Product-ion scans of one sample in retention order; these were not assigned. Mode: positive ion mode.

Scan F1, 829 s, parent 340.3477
303.259 4
305.261 49
322.285 27
323.280 100

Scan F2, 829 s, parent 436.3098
376.289 100
394.300 15
436.310 87

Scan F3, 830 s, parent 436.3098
376.212 100
377.134 11
418.228 5

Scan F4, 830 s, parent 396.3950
95.085 52
109.101 59
111.116 47
123.117 63
145.160 44
172.007 66
200.038 45
276.269 40
304.354 39
337.114 100
355.126 73
356.879 43
362.384 52

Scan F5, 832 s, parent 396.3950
97.091 8
109.051 7
110.856 9
220.113 8
228.083 8
234.169 8
236.131 8
264.256 8
265.189 10
267.112 26
284.171 7
291.266 8
305.239 7
312.345 18
322.246 9
323.191 7
324.196 10
336.246 53
337.154 16
338.211 20
355.297 10
360.313 11
361.292 8
364.219 11
365.098 10
366.299 7
378.169 100
379.300 64

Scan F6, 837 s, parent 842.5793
387.340 22
397.229 38
425.320 18
483.287 30
488.323 32
492.361 23
517.332 17
562.653 30
604.329 17
655.512 22
665.689 17
671.233 18
687.525 21
712.266 29
733.213 29
742.589 37
754.600 50
757.403 56
759.614 19
762.362 38
779.460 17
780.528 46
782.577 48
784.322 23
798.007 31
807.728 19
823.803 49
824.756 100

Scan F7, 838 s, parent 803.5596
184.073 58
185.077 8
219.174 100
220.178 75
221.181 17

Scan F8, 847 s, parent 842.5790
183.955 12
267.185 9
368.108 15
391.019 24
417.366 15
479.453 9
488.486 11
523.409 16
625.448 9
680.469 12
706.441 14
710.807 14
752.486 9
753.274 15
754.516 38
756.777 16
757.607 100
764.410 13
766.633 9
778.845 23
784.614 18
785.301 11
786.105 9
798.830 13
814.680 14
816.141 8
824.108 12
825.691 27

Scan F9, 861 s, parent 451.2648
193.208 6
296.836 6
307.260 4
363.101 7
364.068 4
365.768 6
377.206 7
391.102 24
392.304 7
393.074 17
410.020 13
415.239 18
419.196 19
432.296 14
433.261 100
434.272 6
442.536 4

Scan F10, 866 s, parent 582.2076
236.946 47
283.210 5
311.001 4
355.116 4
370.810 4
496.950 4
522.310 6
523.533 8
524.324 10
533.015 100
563.336 11
564.345 27
565.237 7

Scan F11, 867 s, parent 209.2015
113.048 12
134.992 4
139.060 22
148.974 55
163.159 7
165.201 4
166.953 46
173.224 5
177.131 18
182.193 14
191.027 100

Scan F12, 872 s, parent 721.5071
123.041 10
146.983 8
182.082 4
184.074 61
195.099 6
197.078 8
255.115 6
376.967 5
421.189 6
524.784 4
538.460 100
556.095 5
613.607 5
614.522 4
662.452 33
708.012 5

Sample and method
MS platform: LTQ Velos ETD
Study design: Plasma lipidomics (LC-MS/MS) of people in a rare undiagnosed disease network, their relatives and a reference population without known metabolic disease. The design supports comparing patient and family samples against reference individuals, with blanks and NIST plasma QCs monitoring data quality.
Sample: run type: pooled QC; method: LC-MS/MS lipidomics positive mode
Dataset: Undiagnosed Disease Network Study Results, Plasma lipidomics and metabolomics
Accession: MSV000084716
